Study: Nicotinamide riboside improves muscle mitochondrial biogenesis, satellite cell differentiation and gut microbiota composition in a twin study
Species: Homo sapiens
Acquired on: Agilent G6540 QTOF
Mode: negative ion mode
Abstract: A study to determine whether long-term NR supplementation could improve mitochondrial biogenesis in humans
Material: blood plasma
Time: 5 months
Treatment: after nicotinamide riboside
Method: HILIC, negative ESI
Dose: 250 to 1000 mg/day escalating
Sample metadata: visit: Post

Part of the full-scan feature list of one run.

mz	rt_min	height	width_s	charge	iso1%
801.006	1.04	9.7e2	31	-	-
807.009	1.04	9.6e2	16	-	-
209.004	1.04	9.3e2	7	-	-
717.520	1.04	9.3e2	2	-	-
190.994	1.04	9.3e2	7	-	-
809.008	1.04	9.2e2	15	-	-
803.011	1.04	9.1e2	30	-	-
781.002	1.04	9.0e2	13	-	-
831.004	1.04	9.0e2	21	-	-
771.009	1.04	8.9e2	11	-	-
94.995	1.04	8.8e2	4	-	-
292.989	1.04	8.8e2	23	-	-
861.005	1.04	8.6e2	26	-	-
891.004	1.04	8.5e2	27	-	-
146.987	1.04	8.3e2	4	-	-
257.004	1.04	8.1e2	7	-	-
246.999	1.04	8.1e2	28	-	-
208.985	1.04	8.0e2	17	-	-
943.007	1.04	8.0e2	7	-	-
132.868	1.04	8.0e2	6	-	-
180.989	1.05	1.3e3	5	-	-
512.997	1.05	1.2e3	15	-	-
570.994	1.05	1.2e3	7	-	-
462.996	1.05	1.2e3	18	-	-
730.997	1.05	1.2e3	12	-	-
380.998	1.05	1.2e3	8	-	-
339.000	1.05	1.2e3	17	-	-
176.997	1.05	1.1e3	7	-	-
687.002	1.05	1.1e3	14	-	-
729.003	1.05	1.1e3	24	-	-
745.003	1.05	1.1e3	24	-	-
707.005	1.05	1.1e3	34	-	-
661.005	1.05	1.1e3	18	-	-
558.999	1.05	1.0e3	23	-	-
410.991	1.05	1.0e3	6	-	-
703.004	1.05	1.0e3	9	-	-
288.993	1.05	1.0e3	12	-	-
683.001	1.05	9.6e2	84	-	-
761.005	1.05	9.4e2	40	-	-
879.009	1.05	9.3e2	27	-	-
675.001	1.05	9.3e2	48	-	-
739.002	1.05	9.2e2	39	-	-
849.004	1.05	9.0e2	21	-	-
959.012	1.05	8.8e2	18	-	-
845.003	1.05	8.7e2	21	-	-
883.008	1.05	8.3e2	28	-	-
881.006	1.05	8.3e2	30	-	-
777.003	1.05	8.2e2	13	-	-
985.019	1.05	8.2e2	8	-	-
1019.014	1.05	8.2e2	9	-	-
236.982	1.05	8.1e2	26	-	-
839.007	1.05	8.1e2	19	-	-
216.992	1.05	8.0e2	7	-	-
230.988	1.06	1.2e3	9	-	-
278.990	1.06	1.2e3	5	-	-
679.003	1.06	1.2e3	25	-	-
428.997	1.06	1.1e3	17	-	-
749.001	1.06	1.0e3	18	-	-
753.004	1.06	9.8e2	20	-	-
717.002	1.06	9.8e2	24	-	-
475.000	1.06	9.7e2	10	-	-
272.994	1.06	9.7e2	22	-	-
722.998	1.06	9.6e2	13	-	-
310.991	1.06	9.0e2	12	-	-
797.004	1.06	8.6e2	25	-	-
298.996	1.07	1.3e3	11	-	-
568.996	1.07	1.2e3	3	-	-
927.013	1.07	8.1e2	11	-	-
1033.991	1.08	1.1e3	35	-	-
765.000	1.08	1.0e3	20	-	-
636.998	1.08	1.0e3	14	-	-
652.996	1.09	8.4e2	4	-	-
702.992	1.10	8.4e2	7	-	-
735.003	1.10	8.1e2	24	-	-
841.003	1.12	8.0e2	6	-	-
847.008	1.13	1.1e3	28	-	-
448.993	1.13	1.0e3	4	-	-
334.989	1.13	9.4e2	10	-	-
404.996	1.14	1.0e3	7	-	-
588.329	1.14	9.8e2	4	-	-
939.007	1.14	7.9e2	21	-	-
636.350	1.15	9.9e2	4	-	-
378.996	1.15	9.2e2	23	-	-
524.336	1.16	1.0e3	3	-	-
823.010	1.16	1.0e3	39	-	-
558.329	1.16	8.7e2	4	-	-
569.000	1.17	1.2e3	20	-	-
510.995	1.17	1.1e3	5	-	-
544.995	1.17	9.5e2	10	-	-
913.006	1.17	9.2e2	31	-	-
478.991	1.17	8.4e2	6	-	-
556.318	1.17	8.1e2	4	-	-
436.996	1.18	1.2e3	28	-	-
625.007	1.18	9.3e2	8	-	-
575.003	1.18	9.2e2	6	-	-
280.989	1.18	8.9e2	5	-	-
777.013	1.18	8.7e2	2	-	-
510.252	1.18	8.5e2	3	-	-
592.996	1.18	8.0e2	4	-	-
420.995	1.19	1.1e3	37	-	-
504.997	1.19	1.1e3	6	-	-
388.992	1.19	9.5e2	6	-	-
242.988	1.20	1.1e3	25	-	-
667.005	1.20	1.1e3	6	-	-
364.996	1.20	9.2e2	7	-	-
344.991	1.20	8.8e2	6	-	-
693.007	1.20	8.3e2	20	-	-
659.001	1.21	9.2e2	29	-	-
314.992	1.22	1.2e3	10	-	-
1035.661	1.22	1.1e3	2	-	-
536.997	1.22	1.0e3	67	-	-
711.001	1.22	9.5e2	21	-	-
392.987	1.22	8.4e2	5	-	-
516.995	1.23	1.1e3	15	-	-
366.991	1.23	9.6e2	7	-	-
656.995	1.23	8.9e2	7	-	-
771.001	1.23	8.8e2	13	-	-
389.000	1.24	9.4e2	4	-	-
622.996	1.25	9.5e2	12	-	-
656.316	1.25	9.1e2	4	-	-
558.330	1.26	1.2e3	2	-	-
186.104	1.26	1.1e3	31	-	-
372.997	1.26	1.1e3	13	-	-
673.003	1.26	8.2e2	8	-	-
486.992	1.26	8.1e2	4	-	-
334.993	1.27	1.1e3	6	-	-
212.996	1.27	9.7e2	8	-	-
538.995	1.27	9.2e2	11	-	-
362.991	1.27	8.4e2	5	-	-
230.990	1.27	8.3e2	11	-	-
923.007	1.27	8.3e2	10	-	-
506.997	1.28	1.0e3	12	-	-
476.997	1.28	9.9e2	7	-	-
647.004	1.28	9.4e2	53	-	-
729.007	1.28	8.2e2	10	-	-
506.324	1.29	1.2e3	3	-	-
400.991	1.29	1.1e3	12	-	-
390.995	1.29	1.1e3	4	-	-
639.002	1.29	1.0e3	21	-	-
578.996	1.29	9.3e2	6	-	-
380.994	1.30	1.2e3	24	-	-
681.003	1.30	1.1e3	64	-	-
284.997	1.30	9.4e2	22	-	-
703.003	1.30	8.8e2	21	-	-
786.996	1.30	8.0e2	8	-	-
635.001	1.31	1.1e3	18	-	-
346.996	1.31	1.1e3	9	-	-
476.990	1.31	1.0e3	9	-	-
731.002	1.31	9.2e2	46	-	-
666.998	1.31	9.0e2	13	-	-
592.996	1.31	8.0e2	7	-	-
455.008	1.32	1.2e3	7	-	-
462.993	1.32	1.1e3	6	-	-
596.999	1.32	9.9e2	17	-	-
1084.663	1.32	9.7e2	2	-	-
715.002	1.32	9.4e2	16	-	-
645.000	1.33	1.0e3	15	-	-
352.992	1.33	1.0e3	27	-	-
611.004	1.33	9.6e2	17	-	-
817.003	1.33	8.9e2	18	-	-
274.991	1.33	8.8e2	4	-	-
689.008	1.33	8.4e2	9	-	-
855.001	1.33	7.9e2	7	-	-
370.998	1.34	1.3e3	39	-	-
318.989	1.34	1.2e3	16	-	-
1554.992	1.34	1.2e3	3	-	-
338.999	1.34	1.2e3	9	-	-
470.993	1.34	1.1e3	3	-	-
637.004	1.34	1.1e3	50	-	-
567.000	1.34	1.0e3	54	-	-
460.995	1.34	9.8e2	20	-	-
602.999	1.34	9.5e2	21	-	-
354.996	1.34	9.5e2	10	-	-
348.993	1.34	8.9e2	24	-	-
695.002	1.34	8.9e2	29	-	-
366.992	1.34	8.5e2	5	-	-
727.014	1.34	8.0e2	10	-	-
321.000	1.34	8.0e2	8	-	-
827.005	1.35	1.0e3	33	-	-
631.000	1.35	1.0e3	38	-	-
671.002	1.35	9.4e2	22	-	-
448.996	1.35	9.2e2	17	-	-
465.002	1.35	9.1e2	6	-	-
643.007	1.35	8.6e2	11	-	-
304.998	1.35	8.6e2	6	-	-
316.998	1.35	8.5e2	8	-	-
365.001	1.35	8.3e2	8	-	-
781.000	1.35	8.3e2	21	-	-
286.995	1.36	1.1e3	4	-	-
291.003	1.36	1.1e3	11	-	-
736.998	1.36	9.7e2	8	-	-
462.999	1.36	8.7e2	9	-	-
396.995	1.37	1.1e3	17	-	-
520.993	1.37	1.0e3	12	-	-
775.004	1.37	8.9e2	17	-	-
680.996	1.37	8.3e2	4	-	-
302.993	1.37	8.1e2	8	-	-
360.995	1.38	9.5e2	29	-	-
590.991	1.38	8.2e2	11	-	-
334.988	1.38	8.1e2	4	-	-
717.002	1.38	7.9e2	17	-	-
415.002	1.39	9.8e2	5	-	-
212.997	1.39	9.3e2	12	-	-
330.992	1.39	8.6e2	4	-	-
499.002	1.40	9.4e2	7	-	-
629.011	1.40	8.7e2	6	-	-
877.010	1.40	8.1e2	23	-	-
601.002	1.41	1.1e3	15	-	-
447.000	1.41	1.1e3	14	-	-
478.998	1.41	1.0e3	24	-	-
250.993	1.41	9.8e2	13	-	-
721.007	1.41	8.2e2	18	-	-
508.998	1.42	1.2e3	21	-	-
296.997	1.42	1.1e3	23	-	-
665.003	1.42	1.0e3	12	-	-
623.000	1.42	9.8e2	22	-	-
402.998	1.42	9.7e2	7	-	-
653.003	1.42	8.5e2	24	-	-
423.001	1.43	1.3e3	23	-	-
570.994	1.43	1.1e3	32	-	-
544.998	1.43	1.0e3	28	-	-
511.002	1.43	1.0e3	18	-	-
661.003	1.43	9.9e2	22	-	-
428.997	1.43	9.5e2	6	-	-
663.004	1.43	8.2e2	13	-	-
413.000	1.44	1.1e3	9	-	-
392.991	1.44	1.0e3	50	-	-
707.003	1.44	9.8e2	23	-	-
747.005	1.44	8.8e2	40	-	-
474.990	1.44	8.6e2	9	-	-
259.002	1.45	1.2e3	8	-	-
364.989	1.45	1.0e3	6	-	-
312.993	1.45	1.0e3	53	-	-
482.996	1.45	1.0e3	17	-	-
771.002	1.45	8.4e2	10	-	-
704.995	1.45	8.3e2	18	-	-
728.999	1.45	8.1e2	9	-	-
230.988	1.46	1.3e3	9	-	-
341.000	1.46	1.2e3	4	-	-
480.998	1.46	1.2e3	51	-	-
549.004	1.46	1.1e3	12	-	-
344.988	1.46	1.1e3	14	-	-
366.996	1.46	1.1e3	15	-	-
542.992	1.46	1.0e3	4	-	-
516.999	1.46	1.0e3	45	1	36
626.998	1.46	1.0e3	12	-	-
611.000	1.46	9.7e2	9	-	-
468.998	1.46	9.2e2	6	-	-
687.002	1.46	8.7e2	21	-	-
382.998	1.48	1.3e3	18	-	-
537.006	1.48	1.2e3	5	1	31
589.005	1.48	1.0e3	9	-	-
697.010	1.48	9.1e2	7	-	-
657.001	1.48	8.9e2	34	-	-
424.993	1.49	1.2e3	49	-	-
454.999	1.49	1.1e3	16	-	-
476.994	1.49	1.1e3	28	-	-
494.995	1.49	1.1e3	28	-	-
506.999	1.49	9.5e2	15	-	-
342.989	1.49	9.3e2	19	-	-
557.002	1.49	8.7e2	17	-	-
769.001	1.49	8.5e2	10	-	-
224.998	1.49	8.5e2	4	-	-
857.005	1.49	8.2e2	39	-	-
192.991	1.49	8.0e2	24	-	-
530.998	1.50	1.1e3	26	-	-
415.000	1.50	1.0e3	8	-	-
222.765	1.50	1.0e3	4	-	-
651.003	1.50	9.3e2	11	-	-
442.996	1.50	8.8e2	17	-	-
645.005	1.50	8.7e2	8	-	-
755.002	1.50	8.5e2	34	-	-
809.005	1.50	8.4e2	7	-	-
450.994	1.51	1.2e3	31	-	-
487.000	1.51	1.2e3	23	-	-
80.917	1.51	1.0e3	3	-	-
609.004	1.51	1.0e3	15	-	-
607.000	1.51	9.3e2	21	-	-
302.993	1.51	9.2e2	7	-	-
744.999	1.51	9.1e2	35	-	-
550.990	1.51	8.9e2	6	-	-
789.001	1.51	8.8e2	9	-	-
506.990	1.52	9.0e2	10	-	-
362.998	1.52	8.9e2	10	-	-
280.986	1.52	8.6e2	23	-	-
292.989	1.52	8.4e2	18	-	-
182.825	1.52	8.2e2	2	-	-
334.994	1.53	1.1e3	19	-	-
224.765	1.53	8.0e2	4	-	-
941.008	1.53	7.9e2	13	-	-
384.994	1.54	1.2e3	10	-	-
464.997	1.54	1.2e3	26	-	-
302.988	1.54	9.5e2	6	-	-
542.997	1.54	8.8e2	18	-	-
828.995	1.54	8.7e2	13	-	-
604.997	1.54	8.5e2	9	-	-
456.994	1.55	1.1e3	55	-	-
533.002	1.55	1.1e3	9	-	-
448.998	1.55	1.1e3	7	-	-
791.002	1.55	1.0e3	17	-	-
447.000	1.55	9.2e2	7	-	-
654.995	1.55	8.9e2	6	-	-
751.002	1.55	8.3e2	16	-	-
462.991	1.56	1.1e3	9	-	-
669.003	1.57	9.8e2	46	-	-
466.993	1.57	9.7e2	4	-	-
428.993	1.57	9.5e2	8	-	-
489.000	1.57	9.3e2	5	-	-
320.998	1.57	9.0e2	17	-	-
194.103	1.58	1.2e3	3	-	-
577.008	1.58	9.1e2	4	-	-
495.000	1.58	8.3e2	3	-	-
338.997	1.59	1.0e3	7	-	-
582.995	1.59	9.1e2	13	-	-
398.998	1.59	8.2e2	15	-	-
444.997	1.60	1.0e3	7	-	-
436.986	1.61	1.1e3	4	-	-
434.998	1.61	1.0e3	15	-	-
346.992	1.61	8.3e2	6	-	-
587.001	1.61	8.2e2	12	-	-
719.004	1.62	1.3e3	24	-	-
431.001	1.62	9.1e2	8	-	-
679.001	1.63	1.2e3	15	-	-
574.998	1.63	1.1e3	34	-	-
454.995	1.63	1.0e3	9	-	-
396.991	1.63	9.7e2	12	-	-
765.006	1.63	9.5e2	6	-	-
482.999	1.63	8.7e2	12	-	-
693.000	1.63	8.6e2	12	-	-
292.987	1.63	8.4e2	5	-	-
352.996	1.63	8.3e2	7	-	-
380.993	1.64	1.0e3	4	-	-
643.002	1.64	8.7e2	32	-	-
394.990	1.65	1.1e3	28	-	-
537.007	1.65	1.0e3	9	-	-
709.001	1.65	8.6e2	37	-	-
550.999	1.65	8.3e2	7	-	-
604.996	1.66	1.0e3	5	-	-
373.005	1.66	9.4e2	6	-	-
364.988	1.67	9.5e2	5	-	-
593.000	1.67	9.1e2	31	-	-
492.996	1.67	9.1e2	37	-	-
775.008	1.67	8.8e2	28	-	-
616.991	1.67	8.7e2	9	-	-
272.997	1.67	8.6e2	4	-	-
400.997	1.68	1.0e3	4	-	-
619.002	1.68	9.9e2	43	-	-
767.005	1.68	9.6e2	53	-	-
761.005	1.68	9.5e2	20	-	-
773.006	1.68	8.7e2	13	-	-
569.000	1.69	1.0e3	40	-	-
336.990	1.69	9.8e2	19	-	-
600.994	1.69	9.1e2	4	-	-
735.005	1.69	8.7e2	20	-	-
460.998	1.69	8.4e2	4	-	-
466.996	1.69	8.4e2	6	-	-
426.989	1.70	1.1e3	23	-	-
628.999	1.70	8.7e2	10	-	-
819.008	1.70	8.3e2	7	-	-
384.991	1.70	8.1e2	12	-	-
684.999	1.71	9.6e2	76	-	-
792.999	1.71	8.9e2	4	-	-
613.001	1.71	8.7e2	17	-	-
663.000	1.72	9.9e2	18	-	-
572.991	1.72	9.8e2	5	-	-
476.279	1.73	1.1e3	3	-	-
350.996	1.73	1.0e3	4	-	-
524.999	1.73	9.9e2	35	-	-
526.997	1.73	8.3e2	5	-	-
776.999	1.73	7.9e2	17	-	-
284.997	1.74	1.0e3	8	-	-
442.995	1.74	9.0e2	7	-	-
450.997	1.75	1.2e3	12	-	-
342.995	1.75	1.1e3	9	-	-
404.997	1.75	9.6e2	9	-	-
520.997	1.75	9.5e2	17	-	-
338.992	1.75	9.1e2	12	-	-
620.999	1.75	8.8e2	16	-	-
886.999	1.75	8.1e2	11	-	-
400.994	1.76	1.2e3	24	-	-
447.001	1.76	9.7e2	7	-	-
605.001	1.76	9.1e2	23	-	-
769.004	1.76	9.1e2	15	-	-
530.999	1.76	8.2e2	5	-	-
1033.991	1.77	9.8e2	75	1	64
602.998	1.77	9.7e2	26	-	-
322.994	1.77	9.6e2	12	-	-
779.008	1.77	8.4e2	38	-	-
436.988	1.77	8.1e2	6	-	-
250.992	1.78	1.1e3	13	-	-
346.992	1.78	1.1e3	5	-	-
619.008	1.78	9.0e2	11	-	-
294.986	1.79	1.2e3	29	-	-
226.994	1.79	1.2e3	14	-	-
324.995	1.79	1.2e3	6	-	-
528.995	1.79	1.1e3	32	-	-
815.000	1.79	9.6e2	46	-	-
334.988	1.79	9.5e2	6	-	-
757.000	1.79	9.1e2	20	-	-
428.996	1.79	9.0e2	9	-	-
